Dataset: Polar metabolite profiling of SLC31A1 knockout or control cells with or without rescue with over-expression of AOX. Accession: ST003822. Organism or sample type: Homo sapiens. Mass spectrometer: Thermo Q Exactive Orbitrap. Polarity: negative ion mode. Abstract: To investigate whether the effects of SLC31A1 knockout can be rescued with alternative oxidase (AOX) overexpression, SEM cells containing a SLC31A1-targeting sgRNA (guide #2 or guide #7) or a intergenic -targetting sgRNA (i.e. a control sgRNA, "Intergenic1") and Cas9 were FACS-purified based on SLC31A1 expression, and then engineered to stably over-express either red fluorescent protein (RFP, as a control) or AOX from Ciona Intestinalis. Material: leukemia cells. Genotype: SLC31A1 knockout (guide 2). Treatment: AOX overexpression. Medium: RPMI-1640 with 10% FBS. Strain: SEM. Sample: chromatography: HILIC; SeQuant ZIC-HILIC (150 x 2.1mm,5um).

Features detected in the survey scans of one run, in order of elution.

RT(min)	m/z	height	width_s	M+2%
18.19	958.680	1.3e5	6	-
18.19	143.071	8.5e4	6	-
18.20	674.272	7.1e4	6	-
18.21	673.770	3.2e5	9	-
18.21	746.748	3.0e5	10	-
18.21	799.732	1.7e5	10	-
18.21	832.716	1.6e5	7	-
18.21	900.697	1.1e5	6	-
18.21	808.064	9.4e4	6	-
18.21	724.089	8.8e4	7	-
18.21	538.837	7.1e4	9	-
18.23	620.787	2.8e5	9	-
18.23	693.766	2.3e5	8	-
18.23	567.802	1.6e5	9	-
18.23	587.799	1.5e5	9	-
18.23	840.707	5.0e5	10	-
18.23	734.738	4.0e5	10	-
18.23	946.672	2.9e5	9	-
18.23	640.783	2.2e5	7	-
18.23	779.735	2.1e5	9	-
18.23	668.765	1.8e5	12	-
18.23	629.776	1.0e5	10	-
18.23	905.697	1.0e5	6	-
18.23	924.685	9.0e4	10	-
18.23	524.805	8.7e4	9	-
18.23	409.357	8.6e4	9	-
18.23	500.824	8.1e4	9	-
18.23	885.700	7.0e4	7	-
18.23	621.287	6.8e4	7	-
18.25	461.837	1.5e5	12	-
18.25	681.757	1.3e5	7	-
18.25	469.824	8.8e4	10	-
18.26	408.856	9.1e5	10	-
18.26	355.873	8.8e5	11	-
18.26	375.869	7.2e5	10	-
18.26	701.753	1.4e5	9	-
18.26	648.770	1.3e5	9	-
18.26	754.737	1.2e5	7	-
18.26	787.722	1.1e5	9	-
18.26	807.718	1.1e5	6	-
18.26	200.958	1.1e5	25	-
18.26	774.733	9.0e4	10	-
18.26	356.375	8.9e4	9	-
18.26	880.697	6.8e4	7	-
18.28	415.859	1.1e5	13	-
18.28	595.786	9.9e4	9	-
18.28	522.806	1.1e6	11	-
18.28	628.774	8.0e5	10	-
18.28	562.801	7.1e5	9	-
18.28	284.899	3.9e5	15	-
18.28	286.917	3.6e5	17	-
18.28	312.876	3.0e5	15	-
18.28	309.894	2.0e5	15	-
18.28	245.909	1.8e5	17	-
18.28	326.909	1.8e5	18	-
18.28	432.873	1.7e5	10	-
18.28	392.881	1.6e5	12	-
18.28	575.789	1.2e5	6	-
18.28	325.925	1.2e5	16	-
18.28	498.845	1.0e5	10	-
18.28	378.866	9.2e4	11	-
18.28	481.831	8.3e4	8	-
18.28	359.871	7.0e4	9	-
18.30	656.756	9.9e4	8	-
18.31	363.860	2.9e5	12	-
18.31	750.715	2.8e5	9	-
18.31	856.680	2.5e5	9	-
18.31	269.901	2.4e5	17	-
18.31	689.744	1.8e5	6	-
18.31	962.645	1.5e5	9	-
18.31	709.740	1.2e5	6	-
18.31	795.708	1.1e5	7	-
18.31	762.724	9.8e4	7	-
18.31	717.727	9.6e4	6	-
18.31	770.710	9.4e4	8	-
18.31	477.812	8.6e4	11	-
18.31	803.696	6.8e4	6	-
18.33	578.774	2.8e5	12	-
18.33	684.742	1.2e5	11	-
18.33	644.748	3.6e5	11	15
18.33	424.829	3.3e5	12	-
18.33	383.857	2.4e5	9	-
18.33	872.653	1.7e5	11	-
18.33	697.731	1.2e5	8	-
18.33	272.901	1.2e5	15	-
18.33	636.760	1.0e5	9	-
18.33	603.772	1.0e5	8	-
18.33	611.763	9.3e4	6	-
18.33	705.718	8.9e4	9	-
18.33	978.618	8.9e4	9	-
18.33	725.714	7.7e4	8	-
18.33	201.982	7.7e4	7	-
18.33	583.777	7.1e4	10	-
18.36	472.809	7.6e5	15	17
18.36	538.780	4.9e5	13	14
18.36	288.896	2.1e5	13	-
18.36	766.689	2.1e5	12	-
18.36	371.847	1.9e5	12	-
18.36	311.881	1.7e5	17	-
18.36	342.884	1.2e5	27	-
18.36	219.961	1.1e5	21	-
18.36	672.730	9.9e4	7	-
18.36	758.701	9.6e4	8	-
18.36	206.929	9.3e4	20	-
18.36	485.798	9.1e4	11	-
18.36	166.937	9.1e4	23	-
18.36	664.744	7.5e4	9	-
18.36	516.799	6.9e4	17	-
18.38	246.904	4.6e5	18	-
18.38	434.814	1.7e5	17	-
18.38	652.735	9.9e4	6	-
18.38	619.749	8.7e4	9	-
18.38	591.764	7.7e4	8	-
18.38	432.816	1.5e6	17	-
18.38	220.945	2.9e5	23	-
18.38	660.721	2.6e5	14	-
18.38	285.933	2.5e5	19	-
18.38	594.748	1.8e5	24	-
18.38	391.842	1.4e5	15	-
18.38	490.781	1.1e5	20	-
18.38	203.930	1.1e5	26	-
18.38	379.834	9.9e4	12	-
18.38	246.910	9.1e4	14	-
18.38	994.593	8.3e4	11	-
18.38	448.847	7.4e4	17	-
18.38	700.716	6.8e4	11	-
18.40	302.891	1.5e5	26	-
18.40	532.772	7.2e4	17	-
18.41	262.878	4.9e5	20	-
18.41	554.756	3.4e5	25	25
18.41	140.940	3.2e5	24	-
18.41	888.627	1.1e5	32	-
18.41	325.868	9.3e4	18	-
18.41	627.736	9.2e4	9	-
18.41	300.873	9.1e4	15	-
18.41	615.726	7.2e4	23	-
18.41	399.831	6.8e4	5	-
18.41	713.704	6.8e4	15	-
18.43	488.783	4.5e5	21	-
18.43	448.790	8.0e5	21	19
18.43	222.886	6.8e5	20	-
18.43	161.958	4.1e5	27	-
18.43	328.850	3.4e5	21	-
18.43	200.942	1.6e5	24	-
18.43	782.663	1.4e5	27	-
18.43	221.891	1.4e5	18	-
18.43	304.870	1.4e5	17	-
18.43	610.724	1.3e5	20	-
18.43	285.875	1.3e5	18	-
18.43	433.818	1.2e5	15	-
18.43	904.601	1.0e5	23	-
18.43	206.918	1.0e5	24	-
18.43	441.802	7.6e4	9	-
18.46	119.002	1.9e5	27	-
18.46	278.852	1.9e5	17	-
18.46	180.952	1.9e5	27	-
18.46	384.817	1.7e5	17	-
18.46	676.697	1.6e5	22	-
18.46	320.844	1.1e5	15	-
18.46	162.948	9.8e4	24	-
18.46	156.952	9.7e4	35	-
18.46	360.798	7.7e4	14	-
18.46	156.914	7.7e4	17	-
18.49	139.976	1.6e6	27	-
18.49	72.970	1.2e6	27	-
18.49	342.826	1.0e6	18	20
18.49	276.854	1.0e6	16	-
18.49	382.819	8.0e5	19	-
18.49	198.906	6.0e5	20	-
18.49	194.908	4.9e5	20	-
18.49	154.916	4.6e5	20	-
18.49	464.764	3.6e5	17	27
18.49	97.984	1.3e5	24	-
18.49	141.974	1.1e5	23	-
18.49	400.791	9.0e4	15	-
18.49	261.883	8.6e4	21	-
18.49	196.906	8.6e4	14	-
18.49	200.904	8.5e4	20	-
18.49	520.730	8.3e4	14	-
18.49	607.737	7.9e4	29	-
18.49	668.708	7.7e4	22	-
18.49	920.574	7.5e4	18	-
18.49	236.919	7.3e4	11	-
18.51	358.800	2.5e5	15	-
18.51	480.738	1.0e5	14	-
18.51	586.704	9.4e4	18	-
18.51	160.950	1.4e6	26	-
18.51	236.861	8.7e5	16	22
18.51	398.793	3.0e5	16	-
18.51	118.958	2.8e5	27	-
18.51	570.730	2.2e5	20	-
18.51	440.803	1.4e5	26	-
18.51	292.828	9.7e4	14	-
18.51	74.968	9.0e4	26	-
18.51	692.671	8.4e4	19	-
18.54	504.756	2.4e5	19	-
18.54	798.636	1.3e5	21	-
18.56	501.772	8.2e4	17	-
18.59	814.610	8.6e4	15	-
18.59	493.785	7.4e4	29	-
